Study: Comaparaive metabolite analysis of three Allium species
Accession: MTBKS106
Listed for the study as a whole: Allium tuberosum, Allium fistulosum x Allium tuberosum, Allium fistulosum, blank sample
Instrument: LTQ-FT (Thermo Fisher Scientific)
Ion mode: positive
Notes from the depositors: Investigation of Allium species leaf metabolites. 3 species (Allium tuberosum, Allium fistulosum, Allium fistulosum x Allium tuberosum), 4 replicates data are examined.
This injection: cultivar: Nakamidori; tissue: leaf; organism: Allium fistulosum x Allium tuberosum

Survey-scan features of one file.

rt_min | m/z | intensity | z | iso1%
33.86 | 1060.057 | 7.5e4 | - | -
33.86 | 933.317 | 3.6e4 | - | -
33.86 | 330.267 | 2.7e4 | - | -
33.86 | 961.794 | 2.5e4 | - | -
33.89 | 580.218 | 7.9e4 | - | -
33.89 | 223.064 | 6.0e4 | - | -
33.89 | 325.042 | 5.4e4 | - | -
33.89 | 714.552 | 2.7e4 | - | -
33.89 | 308.000 | 2.4e4 | - | -
33.89 | 342.068 | 2.2e4 | - | -
33.89 | 382.029 | 2.1e4 | - | -
33.89 | 609.310 | 1.7e4 | - | -
33.92 | 640.320 | 6.8e4 | - | -
33.92 | 541.282 | 3.9e4 | - | -
33.92 | 315.089 | 2.3e4 | - | -
33.92 | 391.284 | 1.6e4 | - | -
33.97 | 415.018 | 2.1e4 | - | -
33.97 | 297.082 | 1.9e4 | - | -
33.97 | 1027.814 | 1.7e4 | - | -
33.99 | 347.085 | 3.7e4 | - | -
33.99 | 376.046 | 1.9e4 | - | -
33.99 | 489.037 | 1.6e4 | - | -
34.02 | 506.099 | 1.8e4 | - | -
34.04 | 314.269 | 3.7e4 | - | -
34.07 | 810.933 | 4.8e4 | - | -
34.07 | 610.305 | 1.7e4 | - | -
34.07 | 554.176 | 1.6e4 | - | -
34.10 | 282.096 | 1.8e4 | - | -
34.13 | 378.039 | 3.6e4 | - | -
34.16 | 315.086 | 1.9e4 | - | -
34.19 | 1103.704 | 2.2e4 | - | -
34.19 | 378.025 | 2.0e4 | - | -
34.22 | 558.920 | 3.2e4 | - | -
34.22 | 489.037 | 2.5e4 | - | -
34.25 | 810.374 | 4.3e4 | - | -
34.25 | 198.185 | 1.8e4 | - | -
34.29 | 223.064 | 6.5e4 | - | -
34.29 | 568.427 | 1.9e4 | - | -
34.32 | 558.586 | 3.7e4 | - | -
34.32 | 833.257 | 2.3e4 | - | -
34.34 | 264.090 | 5.5e4 | - | -
34.34 | 810.877 | 3.7e4 | - | -
34.34 | 142.098 | 2.7e4 | - | -
34.34 | 579.118 | 2.6e4 | - | -
34.34 | 1027.563 | 2.2e4 | - | -
34.34 | 609.240 | 1.8e4 | - | -
34.34 | 818.914 | 1.5e4 | - | -
34.37 | 812.420 | 2.4e4 | - | -
34.37 | 1147.078 | 2.1e4 | - | -
34.37 | 810.342 | 2.0e4 | - | -
34.40 | 609.291 | 1.1e5 | 1 | 34
34.40 | 675.266 | 8.0e4 | 1 | 41
34.40 | 505.099 | 4.6e4 | 1 | 42
34.40 | 909.440 | 2.7e4 | - | -
34.40 | 609.070 | 2.5e4 | - | -
34.43 | 348.274 | 1.1e5 | - | -
34.43 | 236.184 | 5.5e4 | - | -
34.43 | 378.029 | 2.1e4 | - | -
34.45 | 317.090 | 4.9e4 | - | -
34.45 | 376.032 | 2.8e4 | - | -
34.45 | 682.090 | 2.1e4 | - | -
34.45 | 818.413 | 1.9e4 | - | -
34.45 | 1139.653 | 1.8e4 | - | -
34.45 | 222.016 | 1.6e4 | - | -
34.48 | 316.096 | 7.0e4 | - | -
34.48 | 315.089 | 2.3e4 | - | -
34.50 | 540.947 | 4.7e4 | - | -
34.50 | 1027.017 | 3.4e4 | - | -
34.50 | 465.127 | 1.8e4 | - | -
34.50 | 389.117 | 1.7e4 | - | -
34.53 | 142.098 | 3.7e4 | - | -
34.53 | 283.100 | 3.1e4 | - | -
34.53 | 1026.014 | 3.0e4 | 2 | 120
34.53 | 1012.787 | 2.9e4 | 2 | 108
34.53 | 242.078 | 2.7e4 | - | -
34.53 | 284.098 | 2.1e4 | - | -
34.53 | 811.943 | 1.5e4 | - | -
34.56 | 1026.044 | 1.2e5 | 2 | 197
34.56 | 822.038 | 8.3e4 | - | -
34.56 | 1368.724 | 3.9e4 | - | -
34.56 | 1025.793 | 3.2e4 | - | -
34.56 | 1351.473 | 2.7e4 | - | -
34.56 | 1026.324 | 2.4e4 | - | -
34.56 | 1124.684 | 1.9e4 | - | -
34.59 | 821.036 | 8.4e4 | - | -
34.59 | 1026.267 | 5.2e4 | 2 | 67
34.59 | 1368.390 | 4.6e4 | - | -
34.59 | 821.621 | 4.3e4 | - | -
34.59 | 1351.136 | 3.5e4 | - | -
34.59 | 1350.520 | 2.7e4 | - | -
34.59 | 1350.858 | 2.5e4 | 2 | 219
34.59 | 611.168 | 2.0e4 | - | -
34.62 | 1350.804 | 7.9e4 | - | -
34.62 | 1349.698 | 5.6e4 | 3 | 231
34.65 | 1027.296 | 7.8e4 | - | -
34.65 | 390.111 | 4.6e4 | - | -
34.65 | 541.282 | 3.3e4 | - | -
34.65 | 1013.539 | 3.0e4 | - | -
34.65 | 1350.188 | 2.9e4 | 1 | 61
34.65 | 821.822 | 2.6e4 | - | -
